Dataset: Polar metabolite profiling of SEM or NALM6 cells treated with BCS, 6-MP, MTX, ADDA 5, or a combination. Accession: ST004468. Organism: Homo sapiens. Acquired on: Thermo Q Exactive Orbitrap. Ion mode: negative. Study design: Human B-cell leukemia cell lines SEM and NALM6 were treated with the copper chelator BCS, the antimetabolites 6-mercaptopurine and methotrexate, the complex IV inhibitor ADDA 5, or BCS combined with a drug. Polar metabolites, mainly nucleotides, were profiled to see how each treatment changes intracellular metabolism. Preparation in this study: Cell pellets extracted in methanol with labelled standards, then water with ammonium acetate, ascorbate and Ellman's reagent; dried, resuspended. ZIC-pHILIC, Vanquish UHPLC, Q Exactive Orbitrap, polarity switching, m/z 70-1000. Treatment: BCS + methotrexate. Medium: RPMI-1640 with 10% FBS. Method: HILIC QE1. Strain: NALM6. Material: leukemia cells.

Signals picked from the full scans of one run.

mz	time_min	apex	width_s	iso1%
361.153	2.66	3.7e5	5	-
693.137	2.66	3.7e5	6	-
139.023	2.66	3.6e5	14	-
345.067	2.66	3.6e5	5	-
363.168	2.66	3.5e5	11	-
492.073	2.66	3.4e5	13	-
249.052	2.66	3.4e5	5	-
281.079	2.66	3.4e5	6	-
341.035	2.66	3.3e5	16	-
350.100	2.66	3.2e5	5	-
128.009	2.69	9.4e5	11	-
820.573	2.72	2.4e6	19	45
383.987	2.72	9.6e5	5	-
215.956	2.72	8.7e5	11	-
197.995	2.72	6.3e5	8	-
139.994	2.72	4.4e5	13	-
115.040	2.72	4.2e5	16	-
306.957	2.72	4.0e5	7	-
181.026	2.72	3.4e5	8	-
259.042	2.72	3.4e5	6	-
275.032	2.72	3.2e5	8	-
310.003	2.74	4.7e6	8	15
340.033	2.74	2.3e6	16	-
371.060	2.74	3.5e5	8	-
295.040	2.74	2.5e6	10	-
250.018	2.74	2.4e6	13	-
314.103	2.74	6.8e5	13	-
750.546	2.74	5.1e5	6	-
818.556	2.74	4.8e5	10	-
847.591	2.74	4.5e5	11	-
219.012	2.74	3.7e5	6	-
563.020	2.74	3.5e5	6	-
384.964	2.76	4.9e5	5	-
311.089	2.76	4.2e5	6	-
122.991	2.77	2.0e6	11	-
650.041	2.77	5.6e5	5	28
226.036	2.77	5.2e5	6	-
349.051	2.77	3.4e5	6	-
281.249	2.77	3.2e5	19	-
235.018	2.80	8.9e5	10	-
83.025	2.82	1.3e6	13	-
153.991	2.82	7.2e5	6	-
213.023	2.82	4.2e5	6	-
265.029	2.85	2.9e6	5	-
172.958	2.85	2.6e6	6	-
144.030	2.85	2.6e6	11	-
545.045	2.85	2.4e6	5	29
83.014	2.85	2.3e6	11	-
272.050	2.85	2.1e6	5	-
309.019	2.85	2.1e6	6	-
181.014	2.85	2.0e6	30	-
295.040	2.85	2.0e6	5	-
212.057	2.85	1.6e6	21	-
468.018	2.85	1.5e6	13	-
232.925	2.85	1.5e6	6	-
522.084	2.85	1.5e6	5	-
379.007	2.85	1.5e6	5	-
354.029	2.85	1.3e6	5	-
415.938	2.85	1.3e6	6	-
266.013	2.85	1.3e6	5	-
368.965	2.85	1.2e6	6	-
364.992	2.85	1.1e6	6	-
84.009	2.85	1.1e6	11	-
210.060	2.85	7.4e5	8	-
358.022	2.85	6.9e5	6	-
293.078	2.85	6.8e5	13	-
394.072	2.85	6.3e5	5	14
85.030	2.85	6.0e5	11	-
117.019	2.85	6.0e5	29	-
410.065	2.85	5.9e5	5	-
533.994	2.85	5.6e5	4	-
300.045	2.85	5.0e5	5	-
362.028	2.85	4.8e5	4	-
279.063	2.85	4.7e5	6	-
263.997	2.85	4.4e5	6	-
336.019	2.85	4.3e5	8	-
522.854	2.85	4.2e5	5	-
411.051	2.85	4.1e5	9	-
379.096	2.85	4.0e5	5	-
325.104	2.85	3.8e5	4	-
95.025	2.85	3.6e5	6	-
444.928	2.85	3.5e5	13	-
363.168	2.85	3.4e5	5	-
291.063	2.85	3.2e5	6	-
392.111	2.85	3.2e5	8	-
490.882	2.87	2.9e6	11	22
322.981	2.87	2.7e6	9	-
392.987	2.87	2.4e6	14	17
253.047	2.87	1.9e6	8	-
441.079	2.87	1.8e6	14	20
449.013	2.87	1.3e6	9	-
416.057	2.87	5.4e5	13	10
369.094	2.87	5.2e5	13	-
552.094	2.87	4.5e5	6	-
227.202	2.87	4.1e5	6	-
237.125	2.87	3.7e5	9	-
365.046	2.87	3.4e5	6	-
255.233	2.88	3.7e6	11	19
442.933	2.88	3.0e6	12	-
353.050	2.88	2.7e6	11	-
461.909	2.88	2.0e6	14	-
443.095	2.88	1.8e6	16	22
242.176	2.88	1.6e6	12	-
197.976	2.88	1.2e6	8	-
199.961	2.88	1.0e6	13	-
219.041	2.88	9.6e5	24	-
212.075	2.88	9.3e5	37	-
462.900	2.88	8.3e5	4	-
166.054	2.88	7.6e5	10	-
167.017	2.88	5.9e5	16	-
426.977	2.88	5.7e5	3	-
466.093	2.88	5.5e5	15	-
480.892	2.88	4.4e5	6	-
219.969	2.88	3.9e5	5	-
227.021	2.88	3.6e5	3	-
338.053	2.88	3.3e5	5	-
127.004	2.90	8.3e5	11	-
416.948	2.90	6.5e5	3	-
185.987	2.90	4.3e5	11	-
274.001	2.90	3.5e5	5	-
412.958	2.90	3.3e5	8	-
383.056	2.90	3.3e5	6	-
441.063	2.92	3.3e5	13	-
111.009	2.93	3.2e6	13	-
135.030	2.93	2.6e6	45	-
245.972	2.93	1.6e6	12	-
354.053	2.93	1.0e6	11	-
166.015	2.93	9.1e5	13	-
225.052	2.93	8.8e5	3	-
110.025	2.93	8.1e5	13	-
314.102	2.93	7.6e5	20	-
98.025	2.93	5.8e5	42	-
165.997	2.93	5.3e5	8	-
522.854	2.93	5.3e5	3	-
443.936	2.93	4.6e5	8	-
370.930	2.93	4.6e5	8	-
297.019	2.93	4.5e5	8	-
256.047	2.93	4.2e5	16	-
376.062	2.93	4.1e5	10	-
289.102	2.93	3.9e5	14	-
237.088	2.93	3.4e5	5	-
520.013	2.93	3.2e5	10	-
151.964	2.96	4.9e6	22	-
170.010	2.96	3.2e6	8	-
92.014	2.96	2.7e6	6	-
154.015	2.96	2.4e6	24	-
175.025	2.96	1.8e6	24	-
426.914	2.96	1.7e6	8	-
95.014	2.96	1.7e6	8	-
197.996	2.96	1.6e6	6	-
151.994	2.96	1.6e6	11	-
177.997	2.96	1.4e6	21	-
192.030	2.96	1.3e6	13	-
198.986	2.96	1.3e6	24	-
163.077	2.96	1.1e6	30	-
426.899	2.96	9.9e5	5	-
222.982	2.96	9.0e5	4	-
89.025	2.96	8.1e5	14	-
139.981	2.96	7.6e5	11	-
244.946	2.96	7.1e5	12	-
870.587	2.96	6.5e5	10	-
126.020	2.96	6.5e5	10	-
127.968	2.96	6.3e5	10	-
323.983	2.96	6.0e5	3	-
311.089	2.96	5.9e5	11	-
886.855	2.96	5.8e5	11	-
127.964	2.96	5.6e5	8	-
200.002	2.96	4.4e5	10	-
74.025	2.96	4.0e5	14	-
125.024	2.96	3.9e5	6	-
431.932	2.96	3.4e5	6	-
258.062	2.96	3.2e5	5	-
469.056	2.98	4.2e5	11	-
380.056	2.98	2.8e6	20	21
168.966	2.98	2.1e6	21	-
152.047	2.98	1.6e6	10	-
448.920	2.98	1.2e6	15	-
409.083	2.98	9.5e5	17	26
278.013	2.98	8.1e5	14	-
184.062	2.98	7.7e5	18	-
846.588	2.98	7.4e5	16	-
183.971	2.98	6.5e5	13	-
113.025	2.98	6.4e5	8	-
321.001	2.98	4.4e5	5	-
348.996	2.98	3.9e5	6	-
221.057	2.98	3.5e5	12	-
334.999	2.98	3.5e5	8	-
427.970	2.98	3.4e5	6	-
426.882	2.98	3.4e5	10	-
139.989	3.01	3.1e6	8	-
430.940	3.01	8.0e5	8	-
361.996	3.01	7.9e5	10	-
371.110	3.01	4.9e5	14	-
153.992	3.06	4.5e6	11	-
144.959	3.06	3.9e6	21	-
426.907	3.06	2.6e6	13	-
172.954	3.06	2.5e6	14	-
340.014	3.06	2.1e6	7	-
291.950	3.06	1.8e6	8	-
139.051	3.06	1.5e6	14	-
370.036	3.06	1.5e6	13	-
100.953	3.06	9.8e5	6	-
301.996	3.06	7.1e5	17	-
341.099	3.06	6.9e5	12	-
267.063	3.06	6.9e5	16	-
294.969	3.06	6.7e5	10	-
322.003	3.06	6.4e5	6	-
404.929	3.06	5.8e5	13	-
432.921	3.06	5.5e5	10	-
307.113	3.06	4.9e5	11	-
141.955	3.09	4.0e6	27	-
199.948	3.09	2.6e6	25	-
87.009	3.09	1.4e6	8	-
99.009	3.09	7.2e5	53	-
258.062	3.09	4.8e5	6	-
246.990	3.09	3.5e5	6	-
277.983	3.09	3.3e5	6	-
291.009	3.11	7.0e5	14	-
261.959	3.12	5.3e6	8	-
138.968	3.12	5.1e6	35	-
854.883	3.12	4.6e6	16	-
113.960	3.12	4.5e6	25	-
230.947	3.12	4.4e6	17	-
245.972	3.12	3.3e6	2	-
229.954	3.12	2.9e6	11	-
302.967	3.12	2.7e6	10	-
430.928	3.12	2.5e6	13	-
287.998	3.12	2.1e6	17	-
139.964	3.12	1.9e6	14	-
133.041	3.12	1.8e6	6	-
105.022	3.12	1.6e6	13	-
337.981	3.12	1.6e6	3	-
856.882	3.12	1.5e6	14	-
155.963	3.12	1.5e6	22	-
735.988	3.12	1.5e6	6	-
166.051	3.12	1.4e6	11	-
125.998	3.12	1.3e6	11	-
231.051	3.12	1.2e6	14	-
293.953	3.12	1.1e6	8	-
307.000	3.12	1.1e6	3	-
395.015	3.12	1.1e6	6	-
577.271	3.12	1.0e6	6	-
414.920	3.12	9.9e5	15	-
275.014	3.12	9.9e5	16	-
308.960	3.12	9.3e5	7	-
306.957	3.12	7.5e5	5	-
108.975	3.14	5.0e6	25	-
95.014	3.14	2.8e6	17	-
183.078	3.14	2.6e6	11	-
98.991	3.14	2.5e6	17	-
116.964	3.14	2.0e6	25	-
187.948	3.14	2.0e6	13	-
83.991	3.14	1.3e6	11	-
137.978	3.17	1.6e6	14	-
185.961	3.17	1.6e6	11	-
394.923	3.17	1.4e6	6	-
258.999	3.17	1.4e6	8	-
394.908	3.17	1.1e6	5	-
123.994	3.20	4.8e6	27	-
154.995	3.20	2.2e6	16	-
259.966	3.20	1.8e6	3	-
109.987	3.20	1.6e6	10	-
295.963	3.20	9.2e5	8	-
211.073	3.22	3.9e6	17	-
111.986	3.22	2.9e6	19	-
84.975	3.22	2.6e6	17	-
170.980	3.22	2.6e6	27	-
156.966	3.22	2.0e6	22	-
226.009	3.22	1.5e6	4	-
79.019	3.22	1.5e6	16	-
151.994	3.22	1.4e6	8	-
306.971	3.22	1.3e6	6	-
343.967	3.22	1.0e6	5	-
310.987	3.22	9.0e5	9	-
576.768	3.22	6.9e5	13	-
641.945	3.24	2.6e6	6	-
417.950	3.24	3.9e5	8	-
123.986	3.25	4.1e6	29	-
258.998	3.25	2.4e6	5	-
111.991	3.25	1.9e6	19	-
94.996	3.25	1.7e6	17	-
291.983	3.25	1.7e6	6	-
231.954	3.25	1.5e6	5	-
335.947	3.25	8.3e5	19	-
261.669	3.27	1.8e6	6	-
198.002	3.27	3.7e6	22	-
126.986	3.27	3.4e6	25	-
92.998	3.27	2.8e6	17	-
302.967	3.27	2.5e6	8	-
333.043	3.27	2.5e6	9	-
335.017	3.27	2.3e6	8	-
217.982	3.27	2.1e6	9	-
257.874	3.27	1.8e6	7	-
233.987	3.27	1.2e6	8	-
230.004	3.27	1.1e6	8	-
260.969	3.30	4.7e6	20	-
214.987	3.30	4.1e6	33	-
416.947	3.30	3.8e6	21	-
201.021	3.30	3.6e6	22	-
411.964	3.30	3.4e6	16	-
139.023	3.30	3.0e6	16	-
200.013	3.30	2.9e6	21	-
124.987	3.30	2.7e6	24	-
219.982	3.30	2.5e6	11	-
247.978	3.30	2.3e6	14	-
243.990	3.30	1.5e6	4	-
228.997	3.33	5.2e6	19	-
257.955	3.33	4.9e6	5	-
232.993	3.33	4.4e6	13	-
246.985	3.33	4.1e6	20	-
208.974	3.33	3.7e6	24	-
259.970	3.33	3.7e6	11	-
225.997	3.33	3.5e6	16	-
173.007	3.33	3.3e6	21	-
197.977	3.33	3.2e6	11	-
229.016	3.33	2.9e6	15	-
262.984	3.33	2.8e6	5	-
197.481	3.33	2.7e6	9	-
366.970	3.33	2.4e6	12	-
176.018	3.33	2.3e6	6	-
263.972	3.33	2.1e6	11	-
91.727	3.33	2.0e6	30	-
257.939	3.33	1.9e6	7	-
258.020	3.33	1.8e6	11	-
395.174	3.33	1.6e6	4	-
339.084	3.33	9.9e5	5	-
394.753	3.33	9.4e5	13	-
206.990	3.35	5.3e6	22	-
177.979	3.35	5.1e6	32	-
188.984	3.35	4.9e6	24	-
232.986	3.35	2.8e6	11	-
189.979	3.35	2.4e6	16	-
205.982	3.35	2.1e6	8	-
321.965	3.35	2.0e6	9	-
262.978	3.35	1.3e6	14	-
520.964	3.38	3.4e6	14	-
234.970	3.41	4.7e6	19	-
139.985	3.41	4.5e6	32	-
164.989	3.41	4.4e6	30	-
174.002	3.41	4.0e6	21	-
398.956	3.41	3.8e6	12	-
154.996	3.41	3.7e6	16	-
366.970	3.41	3.0e6	5	-
87.996	3.41	2.5e6	16	-
201.997	3.41	1.9e6	6	-
339.083	3.41	1.5e6	7	-
383.966	3.41	1.5e6	3	-
87.883	3.43	5.4e6	22	-
307.004	3.43	4.2e6	13	-
207.983	3.43	3.8e6	24	-
98.743	3.43	3.7e6	22	-
291.957	3.43	3.6e6	8	-
120.999	3.43	3.1e6	21	-
257.952	3.43	2.5e6	7	-
176.984	3.43	2.2e6	14	-
241.975	3.43	2.2e6	13	-
147.015	3.43	2.0e6	9	-
173.026	3.43	1.8e6	11	-
221.982	3.43	1.8e6	8	-
394.916	3.43	1.8e6	5	-
135.030	3.43	1.7e6	14	-
286.972	3.43	1.2e6	21	-
394.931	3.46	5.5e6	27	-
202.987	3.46	3.6e6	22	-
278.984	3.46	3.5e6	19	-
307.000	3.46	3.0e6	10	-
212.018	3.46	2.9e6	17	-
87.995	3.46	2.1e6	22	-
78.906	3.46	1.9e6	11	-
167.005	3.49	4.8e6	6	-
258.091	3.49	4.0e6	15	-
236.969	3.49	3.8e6	17	-
256.974	3.49	3.5e6	20	-
226.009	3.49	3.2e6	11	-
335.017	3.49	2.9e6	10	-
322.980	3.49	2.0e6	25	-
259.964	3.49	1.9e6	14	-
246.970	3.49	1.7e6	6	-
243.991	3.49	1.5e6	11	-
197.977	3.51	3.9e6	8	-
275.014	3.51	1.3e6	16	-
261.661	3.53	1.8e6	5	-
302.015	3.53	8.4e5	6	-
123.994	3.54	4.2e6	11	-
233.977	3.54	4.0e6	7	-
255.063	3.54	2.1e6	7	-
237.977	3.54	1.4e6	14	-
333.043	3.54	1.2e6	11	-
154.981	3.59	3.6e6	8	-
259.921	3.59	2.5e6	6	-
111.009	3.59	2.4e6	11	-
243.985	3.59	2.4e6	11	-
256.065	3.59	2.3e6	10	-
277.996	3.62	5.4e6	11	-
259.972	3.62	5.1e6	6	-
258.012	3.62	4.7e6	6	-
134.007	3.62	4.6e6	33	-
822.911	3.62	4.5e6	6	-
167.994	3.62	3.7e6	16	-
353.975	3.62	3.1e6	11	-
